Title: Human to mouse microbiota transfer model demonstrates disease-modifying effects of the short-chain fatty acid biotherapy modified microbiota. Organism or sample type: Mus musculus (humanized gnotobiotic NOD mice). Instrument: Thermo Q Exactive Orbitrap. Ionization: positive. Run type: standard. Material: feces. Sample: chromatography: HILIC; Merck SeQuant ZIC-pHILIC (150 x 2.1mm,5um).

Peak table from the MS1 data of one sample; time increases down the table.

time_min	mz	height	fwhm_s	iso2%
3.81	259.191	3.5e5	28	-
3.81	111.081	2.5e5	30	-
3.81	409.090	2.4e5	38	-
3.81	185.154	1.9e5	23	-
3.81	215.128	1.9e5	7	-
3.81	215.092	1.7e5	15	-
3.81	279.145	1.7e5	15	-
3.81	431.248	1.7e5	7	-
3.81	201.197	1.6e5	14	-
3.81	240.143	1.6e5	6	-
3.82	384.295	5.4e5	22	-
3.82	254.211	4.9e5	33	-
3.82	242.212	4.5e5	24	-
3.82	331.206	4.5e5	15	-
3.82	285.112	3.4e5	23	-
3.82	330.192	2.4e5	13	-
3.82	191.128	2.3e5	17	-
3.82	250.216	2.1e5	7	-
3.82	197.191	2.0e5	9	-
3.82	599.403	2.0e5	11	-
3.82	252.181	1.8e5	10	-
3.82	292.139	1.7e5	9	-
3.82	312.217	1.6e5	7	-
3.82	157.086	1.5e5	7	-
3.84	760.244	4.8e5	32	-
3.84	231.123	3.6e5	18	-
3.84	276.145	3.5e5	25	-
3.84	201.113	2.6e5	14	-
3.84	204.124	2.0e5	8	-
3.84	100.076	1.5e5	15	-
3.85	133.101	4.3e5	23	-
3.85	235.155	3.4e5	23	-
3.85	230.202	3.0e5	17	-
3.85	171.138	3.0e5	33	-
3.85	177.128	2.6e5	23	-
3.85	177.063	1.7e5	8	-
3.85	167.143	1.7e5	12	-
3.87	256.165	2.0e5	14	-
3.89	175.149	4.7e5	24	-
3.89	215.165	4.1e5	22	-
3.89	442.162	2.7e5	15	-
3.89	237.149	2.6e5	13	-
3.89	234.162	2.0e5	11	-
3.90	183.079	4.7e5	15	-
3.90	219.138	4.3e5	15	-
3.90	191.165	4.3e5	15	-
3.90	229.181	2.9e5	26	-
3.90	210.185	2.0e5	6	-
3.90	169.159	1.8e5	14	-
3.92	250.178	5.9e5	22	-
3.92	186.186	5.2e5	21	-
3.92	183.139	4.7e5	17	-
3.92	200.075	2.5e5	14	-
3.92	273.222	2.2e5	17	-
3.92	187.097	2.0e5	11	-
3.92	92.042	1.9e5	21	-
3.92	268.226	1.8e5	7	-
3.92	189.149	1.7e5	4	-
3.93	272.222	4.7e5	18	-
3.93	369.095	4.6e5	28	-
3.93	207.085	4.2e5	12	-
3.93	184.170	4.1e5	18	-
3.93	101.060	3.7e5	23	-
3.93	215.184	3.5e5	17	-
3.93	472.143	3.3e5	20	-
3.93	201.149	3.0e5	18	-
3.93	115.076	2.4e5	15	-
3.93	143.107	2.3e5	27	-
3.93	256.060	1.7e5	7	-
3.95	116.053	5.4e5	13	-
3.95	354.093	5.3e5	27	-
3.95	197.154	3.8e5	26	-
3.95	369.056	3.6e5	25	-
3.95	254.034	3.5e5	16	-
3.95	285.095	3.2e5	23	-
3.95	223.170	3.1e5	25	-
3.95	369.196	3.0e5	19	-
3.95	370.162	2.8e5	31	-
3.95	373.089	2.8e5	12	-
3.95	210.149	2.5e5	47	-
3.95	365.208	2.4e5	7	-
3.95	222.149	2.4e5	39	-
3.95	208.152	2.3e5	6	-
3.95	363.134	1.9e5	9	-
3.96	205.106	5.5e5	22	-
3.96	213.112	2.9e5	17	-
3.96	243.160	2.7e5	27	-
3.96	291.179	2.3e5	21	-
3.96	260.186	2.2e5	24	-
3.96	192.124	1.9e5	11	-
3.96	91.054	1.4e5	7	-
3.98	245.081	5.9e5	28	-
3.98	369.085	5.8e5	37	-
3.98	202.144	4.0e5	15	-
3.98	241.143	3.3e5	24	-
3.98	201.128	2.8e5	11	-
3.98	227.128	2.5e5	44	-
3.98	227.188	2.4e5	6	-
3.98	199.133	2.3e5	36	-
3.98	267.159	1.6e5	23	-
